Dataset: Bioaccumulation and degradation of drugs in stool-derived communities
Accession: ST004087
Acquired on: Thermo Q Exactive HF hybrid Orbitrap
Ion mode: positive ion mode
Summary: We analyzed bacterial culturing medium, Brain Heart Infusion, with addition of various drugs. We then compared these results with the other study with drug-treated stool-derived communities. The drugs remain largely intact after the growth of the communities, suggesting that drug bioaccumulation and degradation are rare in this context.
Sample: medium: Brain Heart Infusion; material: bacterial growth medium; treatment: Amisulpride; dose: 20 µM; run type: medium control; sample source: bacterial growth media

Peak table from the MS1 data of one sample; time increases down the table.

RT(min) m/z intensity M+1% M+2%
1.07 356.1639 1.4e7 - -
1.07 102.1280 1.2e7 7 -
1.07 140.0819 9.0e6 6 4
1.07 215.1391 4.8e6 - -
1.08 227.1027 3.8e7 11 1
1.08 209.0922 7.9e6 12 -
1.08 246.0908 5.0e6 - -
1.09 79.0217 5.6e7 - -
1.10 150.0775 7.0e6 - -
1.10 195.1493 5.1e6 11 -
1.13 124.0871 7.6e6 - -
1.14 171.0765 6.3e6 6 -
1.15 212.1031 6.3e7 9 -
1.15 137.1074 3.1e7 - -
1.15 195.0766 2.3e7 9 -
1.15 170.0813 2.2e7 9 2
1.15 226.1187 1.9e7 11 -
1.15 178.1339 1.1e7 11 -
1.15 124.0871 9.5e6 - -
1.15 88.1125 6.3e6 - -
1.16 184.1082 1.2e7 8 -
1.17 181.0972 9.2e6 - -
1.18 79.0217 5.3e7 - -
1.18 245.0956 5.8e7 10 4
1.18 137.1074 3.7e7 8 -
1.18 290.1534 5.4e6 12 -
1.21 74.0970 5.0e6 - -
1.22 149.1074 9.1e6 9 -
1.22 88.1125 6.7e6 6 -
1.22 124.0871 1.0e7 - -
1.24 79.0217 4.1e7 - -
1.24 228.1344 7.7e6 - -
1.25 276.1344 4.0e7 15 1
1.27 86.0605 1.0e7 5 -
1.27 147.0765 9.3e6 6 -
1.29 206.1024 1.5e7 8 -
1.34 123.0919 3.0e7 - -
1.34 124.0871 1.0e7 - -
1.34 198.1854 8.5e6 - -
1.34 183.1129 7.3e6 10 -
